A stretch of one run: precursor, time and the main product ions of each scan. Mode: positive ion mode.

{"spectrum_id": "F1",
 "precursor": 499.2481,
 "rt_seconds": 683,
 "masses": [121.062, 123.042, 137.057, 179.067, 181.082, 193.083, 195.098, 197.076, 209.078, 223.091, 237.109, 253.103, 255.118, 499.243],
 "heights": [0.290, 1.000, 0.294, 0.358, 0.536, 0.416, 0.406, 0.438, 0.308, 0.365, 0.294, 0.317, 0.575, 0.302]}

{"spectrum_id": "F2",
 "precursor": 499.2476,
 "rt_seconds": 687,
 "masses": [123.041, 137.057, 179.105, 181.082, 193.083, 195.099, 197.076, 209.079, 221.114, 223.094, 235.130, 237.108, 255.119, 295.150],
 "heights": [1.000, 0.333, 0.398, 0.929, 0.448, 0.589, 0.378, 0.319, 0.346, 0.414, 0.410, 0.466, 0.477, 0.390]}

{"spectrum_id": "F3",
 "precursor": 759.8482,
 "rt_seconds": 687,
 "masses": [123.041, 137.057, 181.081, 195.100, 197.077, 209.078, 211.093, 255.118, 329.156, 387.195, 489.316, 757.383, 757.508, 759.848],
 "heights": [0.030, 0.015, 0.012, 0.015, 0.020, 0.017, 0.014, 0.020, 0.017, 0.013, 0.012, 0.018, 0.012, 1.000]}

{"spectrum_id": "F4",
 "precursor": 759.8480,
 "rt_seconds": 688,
 "masses": [123.042, 137.057, 181.083, 193.083, 195.098, 197.076, 209.078, 237.110, 255.119, 329.160, 385.181, 399.196, 757.756, 759.848],
 "heights": [0.034, 0.019, 0.014, 0.016, 0.016, 0.018, 0.015, 0.018, 0.026, 0.021, 0.014, 0.014, 0.018, 1.000]}

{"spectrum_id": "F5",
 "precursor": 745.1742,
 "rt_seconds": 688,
 "masses": [123.040, 137.057, 181.083, 197.079, 209.078, 237.109, 255.119, 329.156, 438.283, 467.307, 496.326, 563.374, 742.999, 745.172],
 "heights": [0.023, 0.014, 0.016, 0.017, 0.015, 0.016, 0.021, 0.019, 0.014, 0.014, 0.019, 0.015, 0.013, 1.000]}

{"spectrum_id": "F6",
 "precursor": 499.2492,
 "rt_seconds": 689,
 "masses": [121.063, 123.042, 137.058, 179.068, 181.084, 193.084, 195.099, 197.078, 209.078, 223.094, 235.131, 237.110, 253.104, 255.118],
 "heights": [0.297, 1.000, 0.343, 0.298, 0.620, 0.381, 0.514, 0.452, 0.383, 0.330, 0.385, 0.556, 0.394, 0.430]}

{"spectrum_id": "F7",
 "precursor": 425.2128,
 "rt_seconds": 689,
 "masses": [123.041, 137.056, 179.104, 181.082, 183.061, 193.083, 195.098, 209.077, 223.094, 235.131, 237.110, 277.140, 295.151, 425.213],
 "heights": [1.000, 0.510, 0.429, 0.576, 0.472, 0.525, 0.409, 0.361, 0.378, 0.417, 0.752, 0.375, 0.468, 0.384]}

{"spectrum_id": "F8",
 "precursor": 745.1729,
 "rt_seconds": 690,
 "masses": [123.041, 137.057, 181.084, 197.079, 237.107, 255.118, 329.158, 389.252, 409.266, 438.284, 467.307, 496.330, 737.503, 745.174],
 "heights": [0.014, 0.012, 0.011, 0.013, 0.013, 0.014, 0.011, 0.012, 0.014, 0.018, 0.019, 0.016, 0.011, 1.000]}

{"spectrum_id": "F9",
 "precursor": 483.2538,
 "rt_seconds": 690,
 "masses": [123.042, 137.058, 181.082, 195.098, 197.077, 209.077, 221.113, 223.093, 235.129, 237.109, 255.118, 351.176, 481.243, 483.253],
 "heights": [1.000, 0.533, 0.570, 0.401, 0.378, 0.528, 0.335, 0.439, 0.332, 0.568, 0.410, 0.341, 0.333, 0.364]}

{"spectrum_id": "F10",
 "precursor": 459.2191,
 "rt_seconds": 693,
 "masses": [123.042, 137.057, 165.051, 179.067, 181.084, 183.063, 193.083, 195.097, 197.077, 237.110, 255.119, 269.132, 329.157, 457.338],
 "heights": [1.000, 0.547, 0.214, 0.216, 0.356, 0.265, 0.193, 0.202, 0.456, 0.208, 0.788, 0.262, 0.236, 0.290]}

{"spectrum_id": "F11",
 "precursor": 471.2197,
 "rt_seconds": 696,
 "masses": [123.042, 137.058, 179.067, 181.084, 193.083, 197.079, 209.079, 211.092, 223.094, 237.109, 255.120, 267.117, 281.135, 469.244],
 "heights": [1.000, 0.263, 0.257, 0.463, 0.567, 0.384, 0.514, 0.243, 0.298, 0.361, 0.465, 0.213, 0.298, 0.274]}

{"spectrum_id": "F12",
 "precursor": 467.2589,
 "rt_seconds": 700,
 "masses": [123.042, 137.059, 165.053, 181.084, 193.084, 209.078, 223.095, 235.129, 237.109, 279.157, 295.150, 465.241, 465.276, 467.262],
 "heights": [1.000, 0.345, 0.299, 0.488, 0.502, 0.485, 0.470, 0.359, 0.593, 0.296, 0.314, 0.486, 0.296, 0.298]}

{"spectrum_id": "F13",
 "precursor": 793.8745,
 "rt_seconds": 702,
 "masses": [123.042, 137.057, 181.085, 195.099, 197.079, 209.078, 237.111, 255.121, 329.156, 403.194, 415.190, 790.535, 791.394, 793.874],
 "heights": [0.021, 0.031, 0.029, 0.018, 0.037, 0.016, 0.019, 0.018, 0.019, 0.023, 0.021, 0.020, 0.017, 1.000]}

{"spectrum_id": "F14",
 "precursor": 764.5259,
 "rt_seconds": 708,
 "masses": [123.042, 195.100, 255.121, 380.243, 385.186, 387.201, 403.194, 409.267, 438.292, 467.313, 496.326, 525.351, 737.503, 764.525],
 "heights": [0.013, 0.011, 0.014, 0.011, 0.010, 0.011, 0.012, 0.012, 0.013, 0.012, 0.010, 0.016, 0.010, 1.000]}

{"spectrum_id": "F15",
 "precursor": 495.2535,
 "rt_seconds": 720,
 "masses": [123.042, 137.058, 179.067, 193.084, 195.098, 197.078, 209.078, 223.095, 237.109, 251.125, 253.103, 493.220, 493.262, 495.252],
 "heights": [1.000, 0.457, 0.342, 0.682, 0.276, 0.418, 0.344, 0.315, 0.430, 0.412, 0.284, 0.372, 0.272, 0.411]}

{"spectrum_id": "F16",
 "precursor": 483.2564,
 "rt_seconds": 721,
 "masses": [121.062, 123.042, 137.058, 181.083, 193.085, 195.099, 197.079, 209.078, 221.115, 235.131, 237.110, 295.152, 481.243, 483.256],
 "heights": [0.276, 1.000, 0.344, 0.427, 0.297, 0.372, 0.258, 0.309, 0.261, 0.338, 0.637, 0.278, 0.306, 0.443]}

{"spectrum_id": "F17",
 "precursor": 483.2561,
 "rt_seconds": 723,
 "masses": [123.042, 179.069, 181.084, 193.083, 195.100, 209.081, 221.116, 235.129, 237.110, 251.127, 295.153, 351.178, 481.267, 483.253],
 "heights": [1.000, 0.322, 0.403, 0.261, 0.355, 0.363, 0.305, 0.256, 0.431, 0.318, 0.312, 0.257, 0.299, 0.398]}

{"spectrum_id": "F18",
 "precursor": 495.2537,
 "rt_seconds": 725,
 "masses": [123.042, 137.058, 179.068, 181.084, 193.085, 195.098, 197.078, 209.080, 235.131, 237.109, 251.127, 295.152, 493.234, 495.258],
 "heights": [1.000, 0.487, 0.303, 0.723, 0.393, 0.311, 0.448, 0.428, 0.276, 0.393, 0.464, 0.301, 0.388, 0.316]}

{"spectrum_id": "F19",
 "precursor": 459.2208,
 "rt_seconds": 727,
 "masses": [123.042, 137.058, 138.064, 179.070, 181.083, 183.064, 195.098, 197.078, 209.078, 237.109, 255.122, 269.136, 329.158, 457.235],
 "heights": [1.000, 0.403, 0.231, 0.336, 0.664, 0.438, 0.231, 0.527, 0.251, 0.376, 0.566, 0.449, 0.227, 0.242]}

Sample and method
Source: Mus musculus
Mass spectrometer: maXis
Preparation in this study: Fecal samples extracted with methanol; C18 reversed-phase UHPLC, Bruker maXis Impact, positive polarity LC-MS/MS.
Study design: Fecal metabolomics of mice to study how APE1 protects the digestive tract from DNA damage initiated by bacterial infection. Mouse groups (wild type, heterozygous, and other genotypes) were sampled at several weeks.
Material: feces
Extract: methanol
Method: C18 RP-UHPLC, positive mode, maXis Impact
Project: SEED Mouse Fecal
